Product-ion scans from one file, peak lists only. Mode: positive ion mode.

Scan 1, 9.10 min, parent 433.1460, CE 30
61.040 100
98.984 2
137.060 39
179.070 12
245.070 3
263.080 6
275.004 2
275.021 2
311.055 2
322.056 1

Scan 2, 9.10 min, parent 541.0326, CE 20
121.029 9
176.987 1
178.224 1
194.997 4
213.007 6
232.997 14
237.007 31
251.008 8
255.018 15
262.990 2
265.002 28
279.018 20
283.013 13
291.018 2
292.997 87
297.028 6
311.008 42
330.965 3
335.008 9
341.055 3
346.990 6
353.018 63
359.011 3
360.991 2
365.000 18
371.029 49
379.001 6
383.011 11
384.990 15
403.001 26
421.012 100
432.975 23
439.022 65
450.986 16
523.022 5
541.033 40

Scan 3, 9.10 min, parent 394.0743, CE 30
100.075 4
119.085 4
132.003 13
143.010 9
169.133 3
178.228 4
183.102 3
199.020 3
217.085 2
217.096 9
218.042 100
218.081 18
218.117 7
219.046 4
219.064 11
219.149 2
228.006 15
315.038 25

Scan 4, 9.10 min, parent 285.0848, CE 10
284.295 1
285.085 100
285.184 1
285.298 1

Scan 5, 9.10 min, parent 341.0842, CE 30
60.044 3
85.028 13
86.096 3
89.059 4
95.085 3
103.038 5
111.984 16
116.001 4
121.028 2
137.059 11
141.018 4
164.070 14
165.052 100
166.086 3
171.969 4
178.230 2
178.990 9
179.070 3
182.996 11
199.021 5
201.007 7
237.090 18
238.074 2
252.055 5
253.941 3
254.965 9
255.101 11
255.973 7
256.998 7
276.958 12
279.995 1
295.033 4
298.005 6
298.274 6
299.009 4
300.004 3

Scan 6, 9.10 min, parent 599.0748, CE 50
170.996 1
181.017 3
199.028 4
227.059 2
235.028 14
238.015 3
244.979 1
253.038 100
256.025 1
262.990 2
267.054 1
271.049 43
276.054 1
295.049 1

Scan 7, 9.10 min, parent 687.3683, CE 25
58.065 25
232.170 1
250.180 100
314.172 1

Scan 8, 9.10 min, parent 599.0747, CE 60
56.965 3
128.986 1
144.981 2
162.991 2
165.994 5
170.997 2
177.994 3
181.017 6
184.004 6
193.017 3
196.004 1
199.028 8
209.048 3
210.020 1
211.028 2
220.004 3
227.059 7
235.028 15
238.015 15
253.038 100
256.026 5
267.054 1
271.049 41
276.054 1

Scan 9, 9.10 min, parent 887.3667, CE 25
230.102 2
232.986 3
258.185 100
274.092 7
292.103 1
434.218 7
596.271 61

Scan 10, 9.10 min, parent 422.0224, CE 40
65.039 5
93.034 1
121.029 100
165.022 2
179.002 6
181.017 2
183.033 2
190.018 5
197.012 3
199.028 3
208.028 34
226.039 44
234.008 4
244.049 5
246.076 3
246.113 15
252.018 30
262.990 2
270.029 15

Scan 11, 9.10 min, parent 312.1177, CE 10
190.084 1
288.988 1
312.118 100

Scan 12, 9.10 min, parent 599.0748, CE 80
56.965 54
84.960 8
98.975 6
116.986 6
128.986 5
144.981 9
147.983 13
160.991 7
162.992 8
163.007 4
165.994 69
167.001 13
177.994 65
179.002 34
181.017 32
183.033 9
184.004 100
185.012 12
192.010 17
193.017 19
196.004 33
197.012 43
199.028 48
202.015 5
209.049 12
210.020 33
211.028 14
217.038 4
220.004 18
225.044 4
227.059 31
235.028 17
238.015 77
253.038 81
256.025 27
271.049 30

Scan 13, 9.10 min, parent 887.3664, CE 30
230.102 1
232.986 2
258.185 100
274.092 3
434.218 4
596.270 23

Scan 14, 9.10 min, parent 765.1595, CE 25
199.020 1
218.041 100
219.044 4
236.039 4
254.049 1
275.050 1
293.060 1
338.049 2
356.060 2
394.073 48
395.077 4
413.082 10
414.084 2

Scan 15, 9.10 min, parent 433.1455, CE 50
61.040 100
98.984 1
137.060 53
141.018 2
151.075 2
179.070 2
191.059 2
269.034 2
322.056 1

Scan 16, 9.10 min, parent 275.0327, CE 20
130.066 1
142.988 9
159.991 7
160.998 17
184.991 3
196.112 4
197.116 6
204.020 6
205.894 1
206.012 1
208.006 1
208.028 3
214.918 1
219.043 12
223.904 4
226.038 1
229.196 2
232.014 23
232.928 2
233.888 2
233.986 1
234.008 3
234.021 1
241.915 3
245.022 2
247.038 50
250.025 1
251.899 5
251.996 1
252.018 2
257.060 3
257.191 1
257.227 3
265.048 2
269.910 3
275.033 100

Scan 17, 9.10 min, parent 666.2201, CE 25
58.065 46
232.986 18
233.989 2
280.191 5
380.988 1
398.998 3
409.089 1
456.223 100

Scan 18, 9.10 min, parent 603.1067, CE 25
239.059 7
244.980 4
257.070 14
262.990 6
275.081 3
285.065 1
299.081 3
311.081 1
327.076 5
355.070 5
369.086 1
409.063 12
415.092 16
427.074 100
433.102 4
445.085 20
603.106 5

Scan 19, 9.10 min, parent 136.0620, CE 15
91.054 3
117.960 1
136.062 100

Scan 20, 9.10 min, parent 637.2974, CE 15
204.087 2
232.986 1
258.185 18
381.040 5
432.010 3
434.217 8
449.013 2
450.021 14
460.997 13
468.031 4
637.297 100

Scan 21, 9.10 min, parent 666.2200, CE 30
58.065 100
232.986 16
280.191 7
302.173 1
398.997 4
409.090 2
438.212 1
456.223 57

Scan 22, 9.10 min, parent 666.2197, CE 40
58.065 100
153.029 1
232.986 7
280.191 2
456.223 3

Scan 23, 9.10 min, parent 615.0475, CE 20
178.226 3
269.011 10
297.006 1
311.022 67
323.021 14
325.001 3
337.000 2
339.017 7
341.032 1
347.022 5
351.017 5
359.058 100
363.016 1
365.032 1
367.011 12
369.028 5
381.028 2
397.022 2
409.021 6
427.032 78
439.015 29

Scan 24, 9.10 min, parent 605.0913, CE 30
178.228 4
181.011 2
199.021 18
219.063 100
221.003 7
232.986 28
241.045 8
301.017 1
389.035 5
395.095 85
417.077 21

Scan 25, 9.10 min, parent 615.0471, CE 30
225.021 2
251.001 1
269.011 81
287.021 1
293.011 2
297.005 1
311.022 100
323.022 19
325.000 6
339.017 20
347.021 5
351.016 12
359.058 49
363.016 4
367.011 5
369.027 5
381.027 2
409.022 1
427.032 2
439.012 1

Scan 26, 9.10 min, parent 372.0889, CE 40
65.039 1
73.029 1
85.028 4
113.023 2
121.028 100
131.033 1
196.059 1

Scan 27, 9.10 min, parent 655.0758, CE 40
70.065 1
136.062 16
177.055 2
182.011 2
207.992 23
219.008 2
232.986 6
233.971 1
247.003 3
250.002 5
251.982 3
262.997 7
265.014 13
273.042 4
275.981 1
290.993 100
291.029 5
298.039 14
309.003 14
322.024 7
333.003 9
335.019 1
340.034 3
345.004 3
347.019 7
357.004 3

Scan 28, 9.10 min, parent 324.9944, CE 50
55.935 1
79.054 1
84.081 1
90.948 2
91.054 1
93.036 2
93.070 1
95.049 7
107.049 3
121.065 3
136.076 2
149.060 3
150.984 6
153.000 2
162.984 14
166.979 1
178.979 9
180.995 100
181.966 6
194.974 3
195.010 2
196.990 30
199.005 3
199.977 2
204.011 10
212.984 2
215.000 6
222.021 14
244.008 2

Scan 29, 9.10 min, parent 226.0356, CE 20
56.965 2
73.028 3
85.028 3
97.028 6
113.023 2
113.986 2
115.038 2
117.979 1
121.028 100
122.031 6
131.996 2
142.017 1
150.007 12
151.038 1
161.969 1
168.017 4
170.996 2
174.007 2
178.049 1
186.007 11
189.006 2
192.017 4
204.017 7
206.024 1
208.027 1
215.030 2
226.037 1

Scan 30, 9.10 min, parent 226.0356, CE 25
56.965 2
69.033 1
73.028 3
85.028 4
97.028 6
113.023 2
113.986 3
115.038 1
117.979 1
121.028 100
122.031 6
131.996 3
142.017 1
150.007 17
151.038 2
161.969 1
168.017 5
170.996 2
174.007 2
178.049 1
186.007 10
189.006 2
192.017 3
194.012 1
204.017 6
208.027 2
226.038 1

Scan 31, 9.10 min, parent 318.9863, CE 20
114.066 2
137.060 3
138.063 1
149.014 4
167.025 2
195.039 3
221.018 1
239.029 100
259.108 1
273.221 3
275.071 1
277.050 3
291.023 2
296.046 1
296.064 5
318.986 9

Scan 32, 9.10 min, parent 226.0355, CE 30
56.965 4
65.038 1
69.033 1
73.028 4
85.028 5
97.028 5
105.033 1
110.975 1
113.023 2
113.986 4
117.979 2
121.028 100
122.031 6
128.985 2
131.033 1
131.996 5
142.017 2
150.007 23
151.038 3
168.017 7
170.996 2
174.007 1
186.006 7
189.006 3
192.017 2
194.012 2
204.017 4
208.027 2
226.038 2

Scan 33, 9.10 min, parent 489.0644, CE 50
56.965 2
124.007 3
142.018 27
147.044 4
160.028 31
172.008 3
174.044 1
178.038 3
180.995 2
190.018 29
196.990 2
208.028 100
220.028 3
222.043 2
226.039 22
231.044 3
249.055 2
252.055 2
257.060 11
271.041 5
275.070 21
277.050 4
293.080 3

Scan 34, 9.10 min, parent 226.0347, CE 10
56.965 3
73.029 3
85.028 4
97.028 6
105.033 3
113.023 1
113.963 2
113.985 3
115.038 1
117.979 4
121.028 100
122.031 5
131.996 3
139.038 2
143.958 1
150.006 14
151.038 14
161.968 6
168.017 5
170.995 2
174.006 2
186.006 11
189.005 1
192.016 3
204.016 7

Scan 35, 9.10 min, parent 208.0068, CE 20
84.960 7
91.054 2
100.957 4
102.970 3
116.962 2
118.968 16
119.962 1
122.968 2
125.987 5
135.957 10
137.973 3
138.986 2
140.979 2
143.997 3
153.967 3
155.988 6
156.996 64
161.972 7
163.988 8
171.012 2
179.983 14
180.012 5
181.999 10
183.993 5
184.991 100
185.039 2
199.007 2
203.001 16
205.999 9
208.007 2

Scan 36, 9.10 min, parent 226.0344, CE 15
56.965 2
73.029 3
85.028 3
97.028 6
113.023 1
113.963 2
113.985 3
115.038 1
117.979 3
121.028 100
122.031 6
131.996 3
143.958 1
150.006 13
151.038 10
161.968 4
166.031 2
168.016 5
170.995 2
174.006 2
186.006 10
189.005 2
192.016 4
204.016 8
208.041 1
215.029 1
226.036 1

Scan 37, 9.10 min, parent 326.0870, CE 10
141.017 1
150.054 62
151.057 3
159.028 1
237.969 1
242.974 1
255.980 1
260.985 9
261.988 3
262.980 1
278.996 14
279.999 4
280.990 2
284.001 1
285.004 1
302.012 3
303.015 1
308.076 1
309.021 1
326.087 100

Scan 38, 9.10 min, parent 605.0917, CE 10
232.986 7
395.095 100
417.077 11
525.088 2
605.090 9

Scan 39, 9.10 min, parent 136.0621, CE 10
91.055 1
136.062 100

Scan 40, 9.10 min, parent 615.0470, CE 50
128.964 1
132.958 5
137.060 25
144.958 3
161.060 4
174.969 3
178.227 7
186.969 3
194.974 3
196.990 28
199.028 3
207.010 21
208.990 5
215.000 4
223.005 4
225.021 100
235.005 4
239.000 1
251.000 14
263.000 4
269.011 92
272.985 3
278.994 3
293.011 9
305.012 4
311.022 16
321.005 5
323.021 3

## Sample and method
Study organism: Homo sapiens
Project: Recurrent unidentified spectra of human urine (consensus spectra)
